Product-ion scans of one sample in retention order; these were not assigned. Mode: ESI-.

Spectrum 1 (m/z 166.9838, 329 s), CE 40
Product m/z | 65.8641 | 90.9608 | 101.7227 | 110.2638 | 148.9730 | 166.9838
Int. | 34 | 31 | 31 | 43 | 72 | 100

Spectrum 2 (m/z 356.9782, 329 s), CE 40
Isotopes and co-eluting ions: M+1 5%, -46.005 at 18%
Product m/z | 59.0139 | 159.8591 | 165.8987 | 192.9740 | 201.0712 | 202.0555 | 202.0788 | 203.0511 | 203.0868 | 274.9779 | 278.0677
Int. | 13 | 3 | 3 | 7 | 54 | 7 | 99 | 4 | 100 | 4 | 3

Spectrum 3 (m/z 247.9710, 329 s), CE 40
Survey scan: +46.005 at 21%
Product m/z | 52.4482 | 67.6139 | 75.1880 | 110.5448 | 175.5850 | 182.6031 | 201.0716 | 202.0788 | 203.0874
Int. | 3 | 2 | 3 | 3 | 3 | 3 | 59 | 100 | 98

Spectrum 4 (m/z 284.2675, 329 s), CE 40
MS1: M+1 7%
Product m/z | 61.9884 | 62.0204 | 201.0713 | 202.0788 | 203.0871 | 284.2685
Int. | 4 | 3 | 54 | 100 | 100 | 10

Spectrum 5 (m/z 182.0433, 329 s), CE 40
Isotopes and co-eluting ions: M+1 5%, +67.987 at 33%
Product m/z | 51.2748 | 79.3657 | 106.5335 | 114.0562 | 168.2168 | 182.0465
Int. | 96 | 98 | 91 | 90 | 85 | 100

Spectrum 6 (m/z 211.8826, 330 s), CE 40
Product m/z | 61.9885 | 63.9626 | 64.9701 | 82.9945 | 126.9050 | 154.0123 | 201.0708 | 202.0788 | 203.0869
Int. | 3 | 3 | 5 | 2 | 17 | 3 | 43 | 91 | 100

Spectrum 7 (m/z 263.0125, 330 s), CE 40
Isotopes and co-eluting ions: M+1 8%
Product m/z | 59.0140 | 141.0168 | 201.0714 | 202.0564 | 202.0788 | 203.0872
Int. | 8 | 4 | 43 | 2 | 100 | 93

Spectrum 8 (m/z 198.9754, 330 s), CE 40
Product m/z | 60.1185 | 97.9812 | 167.0203
Int. | 100 | 71 | 81

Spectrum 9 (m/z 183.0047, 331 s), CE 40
Product m/z | 137.2171 | 183.0051
Int. | 47 | 100

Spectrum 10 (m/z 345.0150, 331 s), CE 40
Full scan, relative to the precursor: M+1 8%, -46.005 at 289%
Product m/z | 59.0140 | 141.0170 | 201.0715 | 202.0788 | 202.9767 | 203.0875
Int. | 20 | 21 | 51 | 92 | 4 | 100

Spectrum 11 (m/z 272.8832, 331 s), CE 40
Product m/z | 116.9290 | 201.0714 | 202.0788 | 203.0871 | 272.8830
Int. | 32 | 48 | 90 | 100 | 5

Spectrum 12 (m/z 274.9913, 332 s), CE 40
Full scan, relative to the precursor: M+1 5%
Product m/z | 57.0880 | 59.0140 | 78.9591 | 108.8518 | 141.0163 | 192.9888 | 201.0715 | 202.0788 | 203.0874
Int. | 3 | 8 | 24 | 3 | 3 | 9 | 60 | 100 | 97

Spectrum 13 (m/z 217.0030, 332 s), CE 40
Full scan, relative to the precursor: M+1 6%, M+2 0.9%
Product m/z | 59.0139 | 60.0174 | 201.0716 | 202.0788 | 203.0874
Int. | 16 | 10 | 56 | 96 | 100

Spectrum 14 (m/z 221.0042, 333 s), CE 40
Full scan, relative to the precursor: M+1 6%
Product m/z | 54.0642 | 59.0140 | 139.0009 | 156.9217 | 178.9847 | 201.0714 | 202.0788 | 203.0872
Int. | 3 | 8 | 19 | 3 | 6 | 59 | 95 | 100

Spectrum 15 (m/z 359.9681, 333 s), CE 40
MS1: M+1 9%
Product m/z | 61.9886 | 176.9141 | 201.0713 | 202.0788 | 203.0343 | 203.0871
Int. | 12 | 3 | 54 | 91 | 3 | 100

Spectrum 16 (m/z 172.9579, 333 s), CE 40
Product m/z | 63.6436 | 108.9907
Int. | 72 | 100

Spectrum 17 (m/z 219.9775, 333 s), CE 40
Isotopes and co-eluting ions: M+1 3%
Product m/z | 61.9884 | 82.9772 | 181.1318 | 201.0715 | 201.0952 | 202.0788 | 203.0520 | 203.0872 | 208.1301
Int. | 22 | 3 | 3 | 49 | 3 | 100 | 3 | 97 | 2

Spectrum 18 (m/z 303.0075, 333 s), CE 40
Product m/z | 74.0325 | 201.0712 | 202.0788 | 203.0870
Int. | 2 | 44 | 81 | 100

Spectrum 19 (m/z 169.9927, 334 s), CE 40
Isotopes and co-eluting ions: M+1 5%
Product m/z | 51.0122 | 71.0864 | 71.9736 | 71.9966 | 89.0192 | 90.0544 | 100.9710 | 100.9791 | 119.1279 | 130.1185 | 138.1451 | 139.8756 | 146.8438 | 159.0157
Int. | 86 | 78 | 87 | 85 | 100 | 92 | 88 | 82 | 84 | 89 | 83 | 86 | 96 | 83

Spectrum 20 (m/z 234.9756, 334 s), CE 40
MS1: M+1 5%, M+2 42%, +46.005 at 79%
Product m/z | 59.0139 | 116.9289 | 155.1377 | 201.0714 | 202.0788 | 202.9791 | 203.0875 | 219.0807
Int. | 12 | 24 | 2 | 58 | 94 | 3 | 100 | 3

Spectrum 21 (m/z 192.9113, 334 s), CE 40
Product m/z | 59.0139 | 59.0756 | 97.0096 | 174.8235 | 174.9014 | 192.9130
Int. | 57 | 53 | 45 | 43 | 57 | 100

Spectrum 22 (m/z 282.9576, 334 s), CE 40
Product m/z | 59.0139 | 78.9592 | 91.9509 | 200.9544 | 201.0258 | 201.0715 | 202.0788 | 203.0522 | 203.0872 | 219.0832
Int. | 6 | 9 | 2 | 5 | 3 | 46 | 91 | 3 | 100 | 3

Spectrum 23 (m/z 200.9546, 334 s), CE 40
Product m/z | 59.0140 | 78.9592 | 157.0370
Int. | 100 | 15 | 4

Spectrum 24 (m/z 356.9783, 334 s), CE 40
Product m/z | 59.0140 | 118.9907 | 121.0294 | 133.1080 | 141.0164 | 178.9793 | 201.0715 | 202.0788 | 202.9787 | 203.0871 | 219.0814 | 352.8162
Int. | 10 | 3 | 3 | 2 | 4 | 2 | 54 | 94 | 4 | 100 | 2 | 2

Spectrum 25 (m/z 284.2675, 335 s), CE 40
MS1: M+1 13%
Product m/z | 83.1110 | 201.0352 | 201.0719 | 202.0788 | 202.1030 | 203.0523 | 203.0872 | 284.2684
Int. | 2 | 2 | 48 | 100 | 5 | 3 | 100 | 10

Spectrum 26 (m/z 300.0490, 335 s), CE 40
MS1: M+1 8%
Product m/z | 78.9592 | 96.9694 | 201.0714 | 202.0788 | 202.9789 | 203.0521 | 203.0871 | 209.0699 | 219.0818 | 240.7603
Int. | 20 | 17 | 53 | 100 | 3 | 3 | 95 | 3 | 5 | 2

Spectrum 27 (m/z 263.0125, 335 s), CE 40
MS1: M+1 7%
Product m/z | 59.0138 | 60.9994 | 141.0167 | 201.0713 | 202.0788 | 203.0869 | 219.0823
Int. | 14 | 3 | 5 | 66 | 90 | 100 | 5

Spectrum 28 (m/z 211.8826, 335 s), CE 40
Product m/z | 126.9054 | 149.8217 | 165.9297 | 201.0712 | 202.0788 | 203.0873
Int. | 20 | 3 | 3 | 59 | 99 | 100

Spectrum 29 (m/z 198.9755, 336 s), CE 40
Product m/z | 104.6914 | 116.9722 | 164.1381
Int. | 51 | 100 | 62

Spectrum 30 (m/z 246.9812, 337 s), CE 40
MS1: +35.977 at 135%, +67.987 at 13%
Product m/z | 59.0141 | 88.0341 | 201.0716 | 202.0580 | 202.0788 | 202.9798 | 203.0875
Int. | 6 | 2 | 51 | 2 | 94 | 2 | 100

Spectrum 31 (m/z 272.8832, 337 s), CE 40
Product m/z | 74.0546 | 116.9287 | 119.9536 | 201.0717 | 202.0788 | 203.0871 | 237.7440 | 251.0160 | 272.8849
Int. | 3 | 26 | 3 | 54 | 98 | 100 | 2 | 3 | 6

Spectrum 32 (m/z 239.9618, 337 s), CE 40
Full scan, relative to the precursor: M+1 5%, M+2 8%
Product m/z | 136.0075 | 142.1752 | 166.8805 | 173.9822 | 177.1417 | 177.9585 | 201.0718 | 202.0556 | 202.0788 | 203.0870 | 239.9621
Int. | 10 | 3 | 3 | 3 | 3 | 3 | 48 | 6 | 90 | 100 | 9

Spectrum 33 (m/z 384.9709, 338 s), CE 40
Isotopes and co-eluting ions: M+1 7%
Product m/z | 61.9369 | 197.0991 | 201.0719 | 202.0788 | 203.0872 | 219.0823
Int. | 3 | 3 | 43 | 92 | 100 | 4

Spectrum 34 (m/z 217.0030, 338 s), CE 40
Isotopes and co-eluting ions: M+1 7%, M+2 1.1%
Product m/z | 59.0139 | 60.0174 | 175.9972 | 181.0828 | 201.0714 | 202.0788 | 203.0522 | 203.0873
Int. | 14 | 7 | 3 | 3 | 55 | 96 | 3 | 100

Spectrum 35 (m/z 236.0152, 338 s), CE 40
Product m/z | 59.0139 | 85.0048 | 182.0352 | 201.0713 | 202.0788 | 203.0869
Int. | 16 | 2 | 3 | 51 | 79 | 100

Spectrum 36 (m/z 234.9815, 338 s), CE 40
Product m/z | 59.0139 | 150.0706 | 168.9897 | 198.8369 | 201.0715 | 202.0788 | 203.0875 | 205.0009 | 234.9831
Int. | 31 | 3 | 6 | 3 | 59 | 100 | 100 | 3 | 3

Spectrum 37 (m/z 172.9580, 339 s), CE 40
Product m/z | 59.0140 | 108.9912 | 109.0801 | 146.1630 | 156.9463
Int. | 95 | 100 | 54 | 63 | 53

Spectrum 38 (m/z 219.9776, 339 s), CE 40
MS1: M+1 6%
Product m/z | 61.9885 | 80.9081 | 201.0714 | 201.0929 | 202.0788 | 203.0873
Int. | 26 | 3 | 52 | 4 | 100 | 99

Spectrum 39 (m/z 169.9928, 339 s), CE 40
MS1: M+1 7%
Product m/z | 51.9228 | 59.4537 | 64.0451 | 163.0593
Int. | 94 | 89 | 100 | 99

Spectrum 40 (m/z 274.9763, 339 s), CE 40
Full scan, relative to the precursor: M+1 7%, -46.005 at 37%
Product m/z | 59.0140 | 131.0082 | 173.1754 | 201.0716 | 202.0788 | 202.9761 | 203.0871 | 250.2094
Int. | 9 | 3 | 3 | 55 | 86 | 3 | 100 | 3

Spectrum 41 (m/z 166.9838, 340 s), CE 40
Product m/z | 75.9919 | 106.9191 | 148.9735 | 166.9843
Int. | 33 | 40 | 63 | 100

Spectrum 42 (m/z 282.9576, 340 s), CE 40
Product m/z | 59.0141 | 78.9593 | 200.9547 | 201.0278 | 201.0716 | 202.0788 | 203.0872 | 205.9951
Int. | 6 | 7 | 6 | 4 | 53 | 87 | 100 | 2

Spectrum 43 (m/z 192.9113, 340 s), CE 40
Product m/z | 59.0141 | 63.0438 | 73.0783 | 174.9011 | 192.9113
Int. | 37 | 37 | 42 | 53 | 100

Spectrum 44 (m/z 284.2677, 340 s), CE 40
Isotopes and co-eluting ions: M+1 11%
Product m/z | 61.9885 | 72.0583 | 92.9371 | 182.1468 | 200.0399 | 201.0717 | 202.0788 | 203.0872 | 259.9757 | 284.2675
Int. | 4 | 3 | 3 | 3 | 2 | 54 | 100 | 98 | 2 | 10

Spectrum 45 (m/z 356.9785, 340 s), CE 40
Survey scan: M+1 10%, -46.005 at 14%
Product m/z | 59.0140 | 141.0179 | 192.9744 | 201.0492 | 201.0714 | 202.0788 | 203.0872 | 274.9765
Int. | 9 | 5 | 6 | 6 | 59 | 90 | 100 | 3

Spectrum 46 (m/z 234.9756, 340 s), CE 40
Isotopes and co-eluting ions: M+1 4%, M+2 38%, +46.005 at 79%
Product m/z | 58.0304 | 59.0139 | 95.0536 | 116.9288 | 201.0715 | 202.0788 | 202.9781 | 203.0873
Int. | 3 | 10 | 3 | 30 | 53 | 98 | 4 | 100

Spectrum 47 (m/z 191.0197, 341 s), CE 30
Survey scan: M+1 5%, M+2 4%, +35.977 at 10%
Product m/z | 111.0089
Int. | 100

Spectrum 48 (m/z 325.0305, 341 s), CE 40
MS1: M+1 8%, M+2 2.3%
Product m/z | 78.9592 | 96.9702 | 160.9618 | 201.0720 | 202.0788 | 203.0871 | 243.0286
Int. | 55 | 3 | 3 | 51 | 95 | 100 | 26

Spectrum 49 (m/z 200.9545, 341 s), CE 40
Product m/z | 59.0139 | 78.9591 | 99.9957 | 157.0360 | 159.0143
Int. | 100 | 30 | 3 | 6 | 4

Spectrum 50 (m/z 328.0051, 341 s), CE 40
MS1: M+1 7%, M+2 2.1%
Product m/z | 61.9886 | 78.9592 | 201.0716 | 202.0788 | 203.0873 | 219.0806 | 225.8510 | 243.0277
Int. | 8 | 39 | 60 | 90 | 100 | 4 | 3 | 19

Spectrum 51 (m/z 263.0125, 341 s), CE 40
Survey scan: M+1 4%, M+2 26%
Product m/z | 59.0140 | 119.1551 | 175.8964 | 201.0713 | 201.0930 | 202.0788 | 202.1028 | 203.0526 | 203.0872 | 219.0822 | 226.0029
Int. | 11 | 3 | 2 | 46 | 5 | 87 | 4 | 3 | 100 | 3 | 3

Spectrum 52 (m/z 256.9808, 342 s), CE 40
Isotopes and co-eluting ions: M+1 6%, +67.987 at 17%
Product m/z | 78.9591 | 201.0720 | 202.0788 | 203.0872 | 251.9703
Int. | 14 | 66 | 100 | 91 | 3

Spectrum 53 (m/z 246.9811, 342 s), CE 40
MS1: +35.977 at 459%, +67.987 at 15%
Product m/z | 201.0491 | 201.0715 | 202.0788 | 203.0872
Int. | 5 | 55 | 84 | 100

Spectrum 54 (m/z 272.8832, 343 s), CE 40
Product m/z | 66.9303 | 116.9287 | 201.0714 | 202.0788 | 203.0875 | 272.8848
Int. | 3 | 38 | 55 | 100 | 98 | 8

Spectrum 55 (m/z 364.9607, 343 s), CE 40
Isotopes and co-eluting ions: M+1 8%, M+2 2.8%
Product m/z | 59.0140 | 78.9592 | 200.9552 | 201.0282 | 201.0718 | 202.0788 | 202.9778 | 203.0512 | 203.0874 | 282.9587 | 314.3775
Int. | 24 | 43 | 39 | 3 | 51 | 88 | 4 | 4 | 100 | 22 | 3

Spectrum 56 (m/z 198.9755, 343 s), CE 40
Product m/z | 78.9592 | 87.1121 | 114.1004 | 162.1619
Int. | 100 | 44 | 39 | 43

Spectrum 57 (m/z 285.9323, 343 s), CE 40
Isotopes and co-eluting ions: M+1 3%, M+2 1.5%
Product m/z | 61.9883 | 175.9033 | 201.0712 | 202.0788 | 203.0868 | 219.0815 | 233.8865
Int. | 41 | 3 | 58 | 98 | 100 | 3 | 3

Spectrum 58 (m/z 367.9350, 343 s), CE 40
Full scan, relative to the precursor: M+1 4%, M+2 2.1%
Product m/z | 61.9884 | 77.9848 | 79.0989 | 93.9266 | 143.9915 | 201.0714 | 202.0788 | 202.9775 | 203.0872 | 203.9274 | 219.0821 | 285.9335
Int. | 37 | 2 | 2 | 3 | 3 | 60 | 92 | 3 | 100 | 3 | 4 | 5

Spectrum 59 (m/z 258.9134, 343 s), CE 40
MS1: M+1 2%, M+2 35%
Product m/z | 78.9592 | 176.9101 | 201.0714 | 202.0788 | 203.0872
Int. | 3 | 6 | 51 | 78 | 100

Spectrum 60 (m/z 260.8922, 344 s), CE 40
Product m/z | 78.9590 | 141.8401 | 201.0716 | 202.0788 | 203.0871 | 227.0713 | 260.8924
Int. | 28 | 2 | 50 | 94 | 100 | 2 | 23

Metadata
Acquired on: Thermo Orbitrap Exploris 120
Study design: Intestinal epithelial cell-specific TIGAR knockout mice were compared with floxed control mice to test whether accumulation of 6-phosphogluconate and lactate seen in TIGAR-knockout cells is conserved in vivo. Colon tissue from three mice per genotype was analysed by untargeted metabolomics.
Method: QC scan range m/z 150-400
Run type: pooled QC
This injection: chromatography: HILIC; Atlantis Premier BEH Z-HILIC Column (2.1 × 100 mm, 1.7 μm); material: Colon
Title: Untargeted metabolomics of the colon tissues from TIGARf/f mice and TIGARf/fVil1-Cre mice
